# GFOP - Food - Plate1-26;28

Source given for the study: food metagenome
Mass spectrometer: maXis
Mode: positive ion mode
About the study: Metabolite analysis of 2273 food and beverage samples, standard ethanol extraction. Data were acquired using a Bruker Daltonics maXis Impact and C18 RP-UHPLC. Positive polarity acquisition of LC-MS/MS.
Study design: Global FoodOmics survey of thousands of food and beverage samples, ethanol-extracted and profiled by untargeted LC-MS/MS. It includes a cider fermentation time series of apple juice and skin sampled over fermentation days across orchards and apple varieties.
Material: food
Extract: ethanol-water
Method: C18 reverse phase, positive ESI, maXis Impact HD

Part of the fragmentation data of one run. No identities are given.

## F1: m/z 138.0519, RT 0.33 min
strong (>30%): 119.035 110.035
medium (5-30%): 94.040 82.040 92.024 120.038 93.045 111.037
weak (<5%): 121.039 120.020 91.055 107.048 93.007

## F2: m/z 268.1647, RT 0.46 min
strong (>30%): 137.045
medium (5-30%): 136.086 166.061 182.091 152.059
weak (<5%): 120.053 138.046 137.074 176.120 95.060 178.132 119.060 121.059 110.070

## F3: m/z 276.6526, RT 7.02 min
strong (>30%): 184.074
medium (5-30%): 228.978 104.109 198.971 180.956 112.993 216.976 131.001 154.939 125.000 149.013 136.929 210.969 167.085 172.949 190.963 148.036 192.956 139.032 240.031

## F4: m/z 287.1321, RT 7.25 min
strong (>30%): 287.131
medium (5-30%): 97.968 115.978 155.039 123.012 185.049 203.061 141.024 137.026 215.058 105.002 167.036 199.063 197.047 195.070 243.088 237.078 173.050 181.051 133.988 275.135 159.030

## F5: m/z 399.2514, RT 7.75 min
strong (>30%): 399.252
medium (5-30%): 149.014 337.207 341.182 167.021 184.077 131.002
weak (<5%): 171.092 285.178

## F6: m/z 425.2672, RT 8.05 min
strong (>30%): 425.267 367.195
medium (5-30%): 149.013 131.002 167.021 368.204 119.087 184.097 221.119 112.990 175.098
weak (<5%): 195.104 367.149 79.055 119.003 184.068

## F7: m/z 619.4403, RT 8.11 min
strong (>30%): 619.441 540.007
medium (5-30%): 477.991 558.019 475.995 393.971 455.991
weak (<5%): 415.973 413.977 541.013 351.963 287.947 331.954 291.939 457.984 289.941 478.980 602.027 416.959 395.971 269.938 125.990

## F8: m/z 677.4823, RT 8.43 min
strong (>30%): 677.483
weak (<5%): 184.072 313.275

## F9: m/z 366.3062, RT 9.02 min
strong (>30%): 184.073 264.268
medium (5-30%): 125.001 265.270 86.098
weak (<5%): 185.074

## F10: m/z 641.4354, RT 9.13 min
strong (>30%): 641.439

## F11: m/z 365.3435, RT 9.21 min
strong (>30%): 184.073 264.270
medium (5-30%): 124.999 265.273 86.097
weak (<5%): 109.101 185.075 266.277

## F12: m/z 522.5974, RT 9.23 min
strong (>30%): 522.599
medium (5-30%): 184.073
weak (<5%): 520.585

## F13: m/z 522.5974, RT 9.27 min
strong (>30%): 522.600
medium (5-30%): 184.072 381.335 264.273

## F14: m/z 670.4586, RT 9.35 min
strong (>30%): 670.456
medium (5-30%): 184.072 667.409
weak (<5%): 668.414

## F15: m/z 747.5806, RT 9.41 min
strong (>30%): 184.073
medium (5-30%): 603.538 604.540 361.273 185.077
weak (<5%): 605.545 747.579 186.079 125.001 392.295

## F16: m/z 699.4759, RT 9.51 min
strong (>30%): 339.290 699.479
medium (5-30%): 184.074 340.293 313.276 364.260 279.268 561.525 121.102 266.284
weak (<5%): 265.252 390.280 314.278 308.295 155.012 149.135 280.269 123.115 311.258 438.299 111.117 247.237

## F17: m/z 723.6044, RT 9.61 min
strong (>30%): 184.074 723.604
medium (5-30%): 720.556 185.077
weak (<5%): 721.559 339.291 361.274 681.488

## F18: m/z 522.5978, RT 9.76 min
strong (>30%): 522.598
weak (<5%): 270.318 184.071 520.580 381.328

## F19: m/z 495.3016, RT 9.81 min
strong (>30%): 495.301
weak (<5%): 184.071 493.559 492.554 493.223

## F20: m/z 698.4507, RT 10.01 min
strong (>30%): 698.450 339.290
medium (5-30%): 184.073 313.273 561.522 364.262 675.956 264.269 337.276
weak (<5%): 279.273 121.103 675.441 311.259 135.116 339.243 340.292 360.265 247.242 695.456

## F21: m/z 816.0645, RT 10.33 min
strong (>30%): 184.073 816.063
medium (5-30%): 185.077 812.608 186.079 814.556
weak (<5%): 629.549 813.617 337.106 756.558 628.541 627.537

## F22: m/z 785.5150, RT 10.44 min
strong (>30%): 785.515 184.074 603.537
medium (5-30%): 604.541 146.981 782.570 783.569 599.506
weak (<5%): 723.493 724.505 577.518 185.074 600.509 763.014 762.510 578.529 605.542 350.269 265.255 339.285 341.304 649.432

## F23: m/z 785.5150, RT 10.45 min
strong (>30%): 785.515 184.074
medium (5-30%): 603.536 146.982 782.571 599.505 604.542 723.498
weak (<5%): 783.578 762.514 577.524 724.499 763.017 578.525 600.496 200.121 185.075 417.249 341.310 641.576 605.548 649.414

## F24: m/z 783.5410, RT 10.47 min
strong (>30%): 184.073
medium (5-30%): 639.572 603.540 723.499 146.980 599.506 640.575 577.519 762.521 185.076 600.506 578.521
weak (<5%): 763.014 724.496 649.417 780.565 533.332 604.536 591.374 763.504 765.502 641.581

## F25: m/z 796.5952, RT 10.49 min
strong (>30%): 655.569 184.074 656.571
medium (5-30%): 657.578 185.076 358.310 341.307
weak (<5%): 478.332 793.483 203.179 794.600 267.267 389.301 794.510 794.014 95.086 195.003 310.323 653.560 617.457 654.556 111.117

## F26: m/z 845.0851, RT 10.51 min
strong (>30%): 845.085
medium (5-30%): 184.075 843.562 843.519
weak (<5%): 662.581 563.372 734.565 186.123 389.253 737.501 505.332 175.133 185.075 621.417 795.558 487.332 448.290 679.454 738.508 117.090 842.573 429.289

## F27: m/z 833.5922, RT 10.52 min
strong (>30%): 184.073 649.517 505.336 773.511
medium (5-30%): 833.587 175.133 389.252 447.292 283.998 117.090 186.125 621.425 563.380 146.981 157.105 551.509 313.198 233.175 737.505 679.457 157.122 650.523

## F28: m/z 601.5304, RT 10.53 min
strong (>30%): 601.527
weak (<5%): 557.499

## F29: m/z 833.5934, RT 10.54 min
strong (>30%): 184.074
medium (5-30%): 447.296 175.132 117.091 389.252 563.377 679.466 505.334 795.550 621.425 649.526 774.518 773.506 283.998 833.587 146.981 157.103 737.504 186.127 650.518 680.466 233.174

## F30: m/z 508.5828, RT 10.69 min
strong (>30%): 508.585
medium (5-30%): 492.544

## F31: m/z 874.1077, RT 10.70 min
strong (>30%): 874.105 184.073
medium (5-30%): 872.586
weak (<5%): 679.462 871.690 870.703 185.075 389.251 871.630 737.507 871.592 175.133 870.645 506.349 680.459

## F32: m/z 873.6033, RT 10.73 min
strong (>30%): 873.604
medium (5-30%): 184.073
weak (<5%): 447.295 679.459 186.124 621.431 117.095 215.148 389.252 870.672 157.105 505.334 235.159 273.188 737.501 563.372 233.162 871.698 622.432

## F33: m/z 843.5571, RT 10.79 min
strong (>30%): 843.557
weak (<5%): 184.072 87.046 200.122 707.457 591.379 475.289 417.248 821.551 820.562 821.058 649.412 765.505 782.572 533.335 823.537 203.126 157.121 841.583 359.210 699.540 841.540

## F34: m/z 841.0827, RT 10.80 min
strong (>30%): 184.072
medium (5-30%): 782.568 200.122 591.382 707.462 821.062 185.074 475.292 417.245 649.408 533.331 653.558 765.494 841.082 478.335 87.043 820.541 203.129 476.297 175.135 839.571 146.983

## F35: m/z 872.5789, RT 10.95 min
strong (>30%): 872.579
medium (5-30%): 184.074
weak (<5%): 87.044 417.246 707.456 591.371 475.290 533.335 649.424 765.497 99.080 157.120 849.589 824.549 359.205 870.103 708.460 850.089 650.419 823.552 229.141 870.593

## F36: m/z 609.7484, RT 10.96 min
strong (>30%): 609.747
weak (<5%): 607.532 563.375 282.279 117.091 297.297 280.267 438.292

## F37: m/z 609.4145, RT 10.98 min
strong (>30%): 609.413
weak (<5%): 607.527 447.295 313.206 331.213 389.260

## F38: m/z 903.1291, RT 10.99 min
strong (>30%): 903.127
medium (5-30%): 901.600
weak (<5%): 184.073 795.548 577.521 563.376 873.072 186.128 389.249 505.340 734.564 578.528 679.454 756.549 621.414 737.513 551.503 872.576 447.286 796.551 680.465 735.577

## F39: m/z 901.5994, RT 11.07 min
strong (>30%): 901.599
medium (5-30%): 184.071
weak (<5%): 649.421 577.516 621.429 533.333 417.249 765.494 707.457 878.588 899.606 591.373 87.043 447.292 823.537 579.531 734.577

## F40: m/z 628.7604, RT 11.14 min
strong (>30%): 628.760
medium (5-30%): 625.312
weak (<5%): 513.260 625.398

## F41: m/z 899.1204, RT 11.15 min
strong (>30%): 707.454 200.123 475.287 591.376 649.417 577.518 184.070 175.133 823.530 899.110 879.108 878.600 157.126 765.495 87.044 476.293 551.507

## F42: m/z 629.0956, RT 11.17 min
strong (>30%): 629.095
weak (<5%): 447.292 625.389 563.386 351.222 389.248 409.266 467.314

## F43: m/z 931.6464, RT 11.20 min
strong (>30%): 931.645
weak (<5%): 186.126 447.296 621.417 603.536 184.071 737.496 157.110 911.626 795.538 679.462

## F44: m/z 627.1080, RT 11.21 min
strong (>30%): 624.037 624.384
medium (5-30%): 625.391 389.248 625.311 621.415 623.358 625.036 496.331 467.310 409.271 429.295 438.289 574.889

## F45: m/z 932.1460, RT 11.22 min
strong (>30%): 932.148
medium (5-30%): 930.617
weak (<5%): 186.123 929.676 184.076 795.546 621.424 737.508 505.342 487.326 117.091 577.517

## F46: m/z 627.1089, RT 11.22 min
strong (>30%): 624.033 624.381 625.305
medium (5-30%): 389.257 409.272 467.320 623.384 624.099 331.208 623.027 447.293 157.101 622.423 505.336

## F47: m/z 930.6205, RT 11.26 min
strong (>30%): 930.620
weak (<5%): 186.123 765.497 200.124 649.425 184.071 115.077 447.288 417.244 707.466 928.638 87.044 591.360 603.526 621.419 261.171

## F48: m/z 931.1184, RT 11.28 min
strong (>30%): 931.121
weak (<5%): 475.290 577.522 649.404 157.123 417.247 766.496 928.655 907.639 87.044 591.376 117.092 707.473 765.501 881.584 99.077 244.165 708.461 534.337 823.538 592.370 291.223

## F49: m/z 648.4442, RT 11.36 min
strong (>30%): 648.443
medium (5-30%): 264.268

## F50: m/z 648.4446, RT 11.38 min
strong (>30%): 648.442
medium (5-30%): 264.267
weak (<5%): 563.375 282.283 467.311 505.351 438.292 447.295 380.251

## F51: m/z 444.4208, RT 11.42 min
strong (>30%): 444.422 322.310
medium (5-30%): 323.314 304.299 322.273
weak (<5%): 149.097 324.316 296.333 362.386 399.240

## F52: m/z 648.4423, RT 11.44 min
strong (>30%): 648.441
medium (5-30%): 264.268
weak (<5%): 505.335 563.380 265.270 282.282 389.258 632.419 351.232 525.351 409.271 632.636 252.272 632.094 438.284 467.310 380.740

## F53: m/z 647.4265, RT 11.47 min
strong (>30%): 647.426
medium (5-30%): 264.270 505.330
weak (<5%): 447.297 282.285 252.272 117.090 563.380 632.421 467.817 175.138 417.244 467.309

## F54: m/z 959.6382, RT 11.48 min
strong (>30%): 959.640
weak (<5%): 649.414 475.297 417.248 957.164 200.124 533.327 707.462 957.662 881.589 939.634 765.500 87.048 766.502

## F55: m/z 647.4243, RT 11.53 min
strong (>30%): 647.425
medium (5-30%): 264.269 252.273
weak (<5%): 447.308 371.238 467.809 233.175 389.253 467.311 475.299 632.624

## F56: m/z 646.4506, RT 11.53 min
strong (>30%): 264.269 632.431 632.093 447.295
medium (5-30%): 252.276 563.381 380.747 505.339

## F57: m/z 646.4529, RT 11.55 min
strong (>30%): 264.269 282.276 621.430
medium (5-30%): 563.379

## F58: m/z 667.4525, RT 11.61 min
strong (>30%): 667.451
weak (<5%): 651.440 651.786

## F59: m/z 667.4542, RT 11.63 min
strong (>30%): 667.452
weak (<5%): 87.043 651.438 651.777 409.775 380.247

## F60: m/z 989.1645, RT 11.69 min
strong (>30%): 989.162
weak (<5%): 591.365 986.707
